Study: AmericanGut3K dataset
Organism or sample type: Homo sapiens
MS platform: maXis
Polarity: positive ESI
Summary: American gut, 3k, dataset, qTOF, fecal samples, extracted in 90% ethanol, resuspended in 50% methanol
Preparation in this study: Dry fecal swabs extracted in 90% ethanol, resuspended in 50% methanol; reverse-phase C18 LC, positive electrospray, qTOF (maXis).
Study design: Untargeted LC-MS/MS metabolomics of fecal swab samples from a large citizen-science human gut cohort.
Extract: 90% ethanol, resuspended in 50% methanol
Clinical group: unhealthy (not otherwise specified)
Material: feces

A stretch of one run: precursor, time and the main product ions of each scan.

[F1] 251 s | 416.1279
84.084 76
160.021 376
162.090 74
172.021 77
186.034 121
211.035 134
212.040 74
213.048 164
239.026 615
241.042 138
259.128 76
267.021 279
285.027 74
324.112 140
331.138 86
352.103 136
370.114 107
398.119 999
399.124 344
400.119 140
414.253 110
414.328 312

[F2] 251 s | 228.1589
84.078 77
99.066 83
110.069 51
117.110 83
132.956 56
154.162 71
168.079 80
170.094 65
182.150 131
183.166 51
191.106 68
191.146 74
193.064 143
195.048 86
204.048 98
210.125 59
221.893 77
228.160 999

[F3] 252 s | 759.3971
210.126 252
252.138 106
270.148 637
271.151 136
280.132 562
281.133 94
303.170 999
304.172 169
342.132 181
345.180 249
395.232 806
396.236 246
405.216 313
406.219 71
467.216 243
468.220 91
470.264 237
471.271 69
595.351 419
596.352 161
697.398 66
759.396 503

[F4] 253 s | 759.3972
210.129 308
252.139 96
269.141 85
270.148 667
271.153 129
280.133 678
281.136 153
293.186 80
303.169 999
304.171 221
342.131 149
345.181 297
346.185 87
395.232 853
396.236 281
405.218 251
406.224 82
467.218 287
470.264 308
595.349 386
596.352 192
759.400 609

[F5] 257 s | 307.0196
84.045 61
84.080 61
86.095 81
86.989 83
109.068 95
114.053 105
137.100 63
175.022 61
194.189 672
195.193 244
203.025 460
204.033 63
217.127 91
219.987 307
233.204 75
261.018 248
261.114 81
262.026 101
301.119 69
305.151 89
305.226 65
307.022 999

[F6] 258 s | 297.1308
86.096 84
95.086 114
100.083 91
109.062 106
117.052 91
126.069 121
128.073 218
143.162 94
166.136 91
192.102 111
222.074 99
237.108 173
244.188 96
253.142 139
278.205 210
278.236 131
279.176 111
279.214 124
279.230 143
288.063 96
294.683 94
297.129 999

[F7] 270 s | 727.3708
89.061 104
224.108 85
312.124 82
343.160 160
357.158 106
417.180 364
418.182 77
459.188 412
460.196 78
475.187 145
476.189 121
477.202 635
478.208 301
479.204 78
542.266 123
584.274 239
585.274 126
600.268 190
602.285 890
603.293 349
725.353 155
727.372 999

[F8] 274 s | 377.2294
77.038 107
82.079 104
98.068 113
109.099 107
110.977 122
126.088 148
131.116 107
137.098 151
161.135 182
173.093 113
179.142 214
205.198 132
238.065 113
238.147 163
239.162 349
240.178 113
269.206 107
359.274 107
361.218 129
361.277 154
372.136 110
377.233 999

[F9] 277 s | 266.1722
87.098 71
88.953 61
152.095 50
161.127 45
193.083 74
201.094 43
204.893 67
220.166 37
225.890 48
227.113 56
247.122 52
247.143 45
266.172 999

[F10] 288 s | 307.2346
83.081 21
109.101 22
119.088 26
120.081 31
136.079 24
138.958 19
149.133 19
169.103 19
178.085 27
178.147 20
181.106 30
192.169 19
194.196 42
233.133 19
251.074 20
257.167 23
273.171 38
278.197 30
288.232 33
305.177 24
305.223 26
307.235 999

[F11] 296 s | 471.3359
89.060 22
133.086 40
171.138 999
172.140 110
173.139 12
221.137 11
303.215 14
453.305 142
454.308 37
469.215 19
471.337 32

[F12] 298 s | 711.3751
294.110 32
325.157 38
341.165 87
343.167 137
401.188 193
402.188 53
425.183 33
443.195 171
459.198 66
461.207 338
462.210 107
526.273 36
568.280 178
569.292 84
584.275 46
585.278 35
586.292 605
587.294 288
588.305 64
693.381 41
709.361 109
711.376 999

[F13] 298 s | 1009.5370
325.156 41
343.162 97
401.185 241
402.184 41
441.199 43
443.198 265
459.193 102
461.208 313
462.213 154
568.279 263
569.285 75
584.264 48
585.284 49
586.291 999
587.291 405
588.299 55
693.363 42
709.357 50
710.365 59
711.376 828
712.382 528
713.377 165

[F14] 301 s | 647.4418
85.102 15
89.060 92
102.067 21
127.110 14
133.088 77
143.033 15
171.137 999
172.141 132
173.142 15
177.114 32
199.134 14
270.073 15
325.158 14
325.271 19
331.187 13
409.287 14
572.276 16
585.388 17
629.410 113
630.421 68
645.428 15
647.440 169

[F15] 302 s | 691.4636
89.061 67
133.085 92
155.087 16
161.045 14
171.084 14
171.138 999
172.143 66
177.111 20
216.166 22
253.146 14
269.157 21
305.199 17
315.190 17
391.151 17
428.021 14
647.319 25
671.361 14
673.438 105
674.427 16
674.466 14
689.437 24
691.469 165

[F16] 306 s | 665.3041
114.056 54
125.132 46
155.010 129
177.113 58
180.998 43
225.015 64
309.012 56
335.159 46
337.274 148
339.286 999
340.291 340
345.237 59
353.173 58
357.140 44
367.257 58
401.064 49
589.348 55
604.372 53
663.281 48
663.376 49
663.439 48
665.314 54

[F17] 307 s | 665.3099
89.061 147
133.085 159
133.099 113
155.010 319
179.110 73
234.973 117
275.150 83
303.065 73
309.010 133
327.222 79
335.164 97
337.270 339
339.289 999
340.291 365
341.284 111
353.175 89
357.148 307
364.290 77
428.308 89
435.224 81
489.330 91
663.393 77

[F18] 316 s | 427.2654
98.984 11
109.100 16
142.025 10
155.010 29
198.049 17
211.206 33
216.063 39
254.248 83
255.249 16
285.140 13
285.242 999
286.245 201
287.248 22
365.210 73
366.210 18
408.250 153
409.263 24
410.241 11
425.281 17
427.264 135

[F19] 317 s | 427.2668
95.085 33
137.132 29
149.130 21
153.095 24
155.014 46
159.118 30
195.008 25
195.130 40
198.057 25
216.027 25
216.063 73
255.248 53
284.785 24
285.243 999
286.245 213
287.250 64
365.207 64
366.218 22
408.253 220
409.258 95
425.252 41
427.264 179

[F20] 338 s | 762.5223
89.061 59
91.060 19
118.086 24
119.085 31
133.084 70
166.091 28
177.109 45
199.169 999
200.172 135
219.135 23
243.195 28
260.091 21
318.297 20
325.270 39
331.255 24
431.885 19
599.798 21
709.952 19
745.498 95
746.502 30
758.350 19
762.526 592

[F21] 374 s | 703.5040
87.044 34
89.059 181
121.064 36
131.070 25
133.085 208
165.089 26
177.111 118
199.125 26
221.138 50
227.200 999
228.204 156
247.205 65
291.230 55
685.472 67
691.956 47
692.460 39
694.937 30
700.469 161
700.970 145
701.470 79
701.976 26
703.504 149

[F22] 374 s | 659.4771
87.044 30
89.060 146
121.065 27
133.085 196
177.112 115
199.125 32
221.138 54
227.200 999
228.204 158
243.152 31
247.205 52
265.164 34
291.230 41
641.449 147
642.453 50
647.929 56
648.428 32
650.404 42
656.443 134
656.944 93
657.449 36
659.475 227

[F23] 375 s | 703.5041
85.101 21
87.044 22
89.060 120
121.065 24
124.081 19
133.085 155
177.112 86
221.138 28
227.200 999
228.203 177
243.151 17
247.205 43
291.230 32
685.474 76
686.479 25
691.954 27
692.458 28
694.433 17
700.468 108
700.972 93
701.471 53
703.503 177

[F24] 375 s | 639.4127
87.045 28
89.060 206
121.064 59
133.085 253
155.098 43
165.091 33
177.111 152
199.125 56
221.138 91
227.200 999
228.204 140
243.151 34
247.204 55
265.164 39
291.231 74
451.230 29
628.391 49
628.894 40
636.378 40
636.906 253
637.409 203
637.909 89

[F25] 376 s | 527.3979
85.102 12
89.059 50
121.065 12
133.085 49
177.112 23
221.138 16
227.200 999
228.204 139
229.207 14
509.368 143
510.373 52
527.398 44

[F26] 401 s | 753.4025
89.060 29
119.087 23
133.083 27
215.169 21
451.315 19
453.296 51
513.319 112
571.362 24
573.341 79
574.345 18
631.393 20
633.365 97
634.362 30
691.394 25
693.376 131
694.389 67
749.415 26
749.464 46
750.472 68
751.419 197
751.513 35
753.407 999

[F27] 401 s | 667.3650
89.061 41
95.084 43
133.085 51
147.115 34
175.145 34
285.261 42
307.266 36
367.259 40
427.284 77
485.327 32
487.292 74
545.343 31
547.323 212
548.328 90
605.371 64
606.366 42
607.346 270
608.354 119
664.378 47
664.456 38
665.389 227
667.367 999

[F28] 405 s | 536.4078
86.098 215
87.046 91
89.061 96
104.107 661
124.999 110
133.087 85
184.072 513
188.111 71
199.124 106
199.782 75
221.139 75
227.202 355
255.232 158
307.265 159
308.262 122
325.276 220
364.356 118
533.332 215
533.838 212
534.337 187
534.388 252
536.410 999

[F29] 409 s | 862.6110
89.058 90
117.090 16
119.087 25
124.083 13
133.084 74
134.090 37
143.087 19
177.119 34
255.231 999
256.233 136
257.237 43
283.263 14
327.205 13
337.200 14
387.305 25
830.528 13
845.595 33
846.583 19
858.567 17
859.532 19
860.553 29
862.613 498

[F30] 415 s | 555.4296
89.060 34
133.086 36
177.112 15
255.231 999
256.234 148
257.239 18
537.399 140
538.404 35
553.337 16
555.430 54

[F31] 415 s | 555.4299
89.060 22
133.086 40
177.111 17
255.231 999
256.235 168
257.238 20
537.399 217
538.401 63
553.333 20
555.429 77

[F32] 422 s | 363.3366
80.054 52
87.043 37
94.064 72
121.095 52
134.087 40
144.102 39
149.107 687
150.112 58
151.120 61
163.124 95
171.136 41
174.117 44
175.124 66
228.174 41
255.227 97
291.260 39
343.312 75
345.328 840
346.326 135
347.337 61
361.330 159
363.338 999

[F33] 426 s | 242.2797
85.102 126
93.974 12
109.103 16
155.087 19
156.947 16
169.105 14
242.284 999

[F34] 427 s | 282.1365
83.087 79
114.093 61
163.148 147
175.150 61
186.073 103
200.081 84
207.093 103
214.101 171
215.107 75
221.111 82
222.113 262
229.117 127
231.119 196
241.128 251
242.133 171
242.283 79
243.125 143
247.244 63
252.128 999
259.139 94
264.123 234
282.138 473

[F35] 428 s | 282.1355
81.071 73
131.075 65
193.083 86
195.094 84
200.085 71
201.093 77
208.100 94
215.108 69
222.118 153
223.116 69
229.128 71
231.122 121
241.123 207
242.134 134
243.117 159
244.111 73
252.125 999
253.126 136
261.109 71
262.710 65
273.098 71
273.134 96

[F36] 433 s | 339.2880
86.096 42
95.085 84
107.085 82
109.104 61
111.115 63
123.117 51
128.151 59
133.099 59
135.120 106
153.113 51
165.167 63
177.167 72
221.037 53
240.271 40
268.298 61
269.307 78
279.179 47
304.214 53
310.299 44
337.215 42
337.276 47
339.288 999

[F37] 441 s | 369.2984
81.069 68
86.097 78
95.082 41
118.977 54
121.102 67
130.149 47
135.117 63
147.120 49
148.115 38
149.129 64
161.131 89
167.158 41
229.190 36
257.230 61
274.254 43
282.283 36
324.320 94
340.313 45
350.351 96
367.282 49
367.339 77
369.299 999

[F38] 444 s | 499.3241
95.084 38
96.045 16
114.055 420
121.082 19
121.102 18
177.159 28
179.182 21
255.231 18
261.261 48
317.280 18
319.313 23
339.241 21
349.742 16
379.309 16
381.306 41
441.316 40
442.325 19
454.405 246
455.406 24
496.399 22
497.352 59
499.325 999

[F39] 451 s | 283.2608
81.064 23
85.066 26
85.099 38
97.064 22
107.083 26
119.019 30
134.096 25
144.136 18
181.157 35
185.160 22
206.176 18
211.129 23
234.157 27
236.882 21
242.247 26
264.248 25
281.307 19
283.264 999

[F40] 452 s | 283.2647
90.064 22
111.079 25
111.115 19
134.099 18
135.105 23
138.130 15
151.149 22
179.165 20
242.244 65
256.266 29
266.167 12
283.261 999

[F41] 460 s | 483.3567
85.100 60
86.095 49
87.041 47
89.061 89
119.087 55
123.120 53
133.084 53
149.135 106
157.103 50
161.133 113
175.145 40
177.108 52
188.102 42
199.125 45
213.159 38
254.145 44
339.268 51
357.278 152
375.283 60
464.284 38
481.252 52
481.352 999

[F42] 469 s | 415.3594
85.101 36
97.100 51
111.115 26
119.085 28
123.080 38
125.128 25
135.078 21
151.075 999
152.079 137
163.074 40
175.074 37
177.092 81
191.107 265
192.107 22
192.876 25
205.123 134
239.224 24
255.211 24
263.271 31
309.278 29
413.342 52
415.362 102

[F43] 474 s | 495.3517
89.059 351
109.099 157
114.054 76
129.053 55
133.088 219
134.089 84
165.165 46
173.157 66
177.116 190
259.051 62
264.268 138
267.174 63
282.281 88
283.256 54
311.296 999
312.293 100
313.301 51
377.336 66
380.380 59
454.404 75
480.436 174
493.353 107

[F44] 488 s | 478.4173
98.985 11
133.084 11
161.131 13
264.267 57
283.267 11
311.294 999
312.297 253
313.301 13
461.384 109
462.390 19
463.387 14
478.414 19

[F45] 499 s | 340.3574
83.052 78
83.084 60
102.093 62
111.117 52
122.103 58
125.136 62
137.136 46
145.096 66
159.113 44
161.130 60
226.218 50
237.165 54
268.294 52
269.223 48
270.280 314
282.285 68
283.280 111
311.323 46
324.308 50
324.339 68
338.339 308
340.359 999

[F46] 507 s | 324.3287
81.070 21
109.103 24
119.082 30
147.114 30
151.149 29
159.115 24
170.150 24
171.115 29
172.127 22
185.143 27
186.217 23
243.068 24
256.251 29
256.274 40
268.298 22
284.054 27
284.294 697
285.299 104
306.307 23
307.264 28
321.324 22
324.325 999

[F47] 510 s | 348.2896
99.121 67
107.085 52
110.094 58
123.079 43
137.130 50
138.059 36
140.107 43
146.093 43
154.121 47
162.113 36
166.120 43
182.161 97
196.163 49
207.182 54
219.209 50
264.137 54
271.197 36
303.246 50
313.237 61
331.313 49
346.323 99
348.291 999

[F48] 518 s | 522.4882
81.071 148
149.131 113
264.267 286
265.267 109
266.246 501
267.256 120
280.263 230
284.261 101
292.298 536
293.306 117
298.276 270
310.314 159
311.299 159
461.352 106
476.439 106
504.480 349
505.486 164
506.462 321
507.462 110
520.474 101
520.511 160
522.491 999

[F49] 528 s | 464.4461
117.085 136
139.094 109
152.150 160
161.117 112
166.167 99
173.135 112
196.099 102
225.040 163
227.203 204
236.239 129
264.267 999
265.269 336
282.280 150
283.179 153
297.090 146
335.200 112
336.318 99
430.404 136
443.414 102
446.428 153
447.444 194
464.448 619

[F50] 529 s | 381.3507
83.085 83
105.068 110
113.057 103
135.115 127
146.103 120
147.117 156
149.133 83
151.147 143
159.120 87
187.147 113
199.153 166
212.157 87
255.209 120
267.173 83
269.247 123
311.251 100
331.337 103
336.361 83
339.309 120
361.355 100
379.334 140
381.348 999

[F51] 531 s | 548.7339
99.082 84
108.086 58
111.115 67
115.073 63
117.090 999
123.127 41
146.113 129
147.111 52
173.119 70
175.131 601
176.144 73
204.152 64
233.177 185
234.178 56
250.245 64
282.280 55
291.220 86
309.230 50
407.301 48
430.387 52
545.491 44
546.449 54

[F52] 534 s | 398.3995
83.083 108
85.103 68
97.098 108
135.092 78
135.113 85
221.216 78
246.192 91
269.194 125
303.291 85
307.240 95
333.306 112
337.339 112
338.352 105
353.834 95
358.344 91
379.299 75
380.394 196
381.368 200
382.391 75
396.352 91
396.380 88
398.405 999

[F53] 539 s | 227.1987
107.084 66
135.105 60
167.142 56
172.162 36
227.199 999

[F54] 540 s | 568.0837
99.080 36
104.104 41
108.087 77
117.091 277
118.095 68
146.112 41
175.133 305
233.175 137
281.293 136
282.278 999
283.284 185
291.220 47
299.307 134
300.306 57
309.325 161
310.311 928
311.313 178
312.324 38
327.336 147
550.514 54
565.566 561
566.570 286

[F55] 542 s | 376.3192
109.098 64
112.078 67
140.071 45
149.105 129
163.123 74
164.074 45
177.161 45
195.121 59
349.318 69
359.348 223
360.349 96
374.361 215
376.322 999

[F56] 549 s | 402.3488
97.101 14
113.134 12
121.064 21
135.088 13
136.051 155
137.058 343
138.065 178
139.063 11
149.059 25
150.067 82
151.075 48
163.074 45
165.097 11
177.090 287
178.101 54
191.104 39
332.279 11
339.150 11
359.301 13
400.373 12
400.387 16
402.348 999

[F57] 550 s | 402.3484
108.056 6
111.116 7
121.063 6
123.044 15
136.051 82
137.059 247
138.066 129
139.070 17
149.058 13
149.099 10
150.066 44
151.075 9
159.079 7
162.068 5
163.075 19
177.091 202
178.093 19
191.104 12
400.371 9
402.349 999

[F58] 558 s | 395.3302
99.079 65
111.118 65
123.113 71
131.083 105
160.114 49
184.124 77
249.199 59
253.154 74
271.123 71
297.263 83
309.310 62
326.336 80
333.169 83
350.347 52
352.262 49
362.242 59
377.284 136
378.228 55
393.212 117
393.421 99
395.330 999

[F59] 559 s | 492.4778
81.070 75
83.086 39
95.086 68
97.101 58
109.101 72
123.116 62
137.133 58
224.235 42
236.237 999
237.242 132
252.265 57
254.244 119
255.248 44
264.268 917
265.273 135
282.278 154
283.282 47
457.440 133
474.465 117
475.468 75
476.451 54
492.480 873

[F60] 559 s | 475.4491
85.106 49
95.086 123
97.104 43
98.984 999
107.086 43
111.115 44
123.124 59
137.132 81
156.107 59
161.134 65
189.162 49
214.784 53
236.237 163
237.242 46
264.267 138
267.166 84
283.258 44
435.357 90
457.395 44
458.417 54
473.277 66
473.309 84

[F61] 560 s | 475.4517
97.873 65
98.984 999
105.072 79
116.993 100
159.117 57
179.183 120
228.088 59
236.235 107
251.049 68
264.269 155
265.257 74
267.174 151
268.166 76
283.264 65
431.348 103
432.364 85
435.374 122
457.454 79
472.337 78
473.302 159
473.461 55
475.456 161

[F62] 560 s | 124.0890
123.058 40
123.092 87
123.965 46
124.087 999

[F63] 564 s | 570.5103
83.087 122
119.086 135
238.252 296
239.257 137
264.266 450
439.346 154
469.307 122
510.486 999
511.487 446
528.489 113
534.524 147
550.458 135
550.520 401
551.508 220
552.504 389
553.509 166
567.478 132
568.292 127
568.455 186
568.495 149
568.541 152
570.503 688
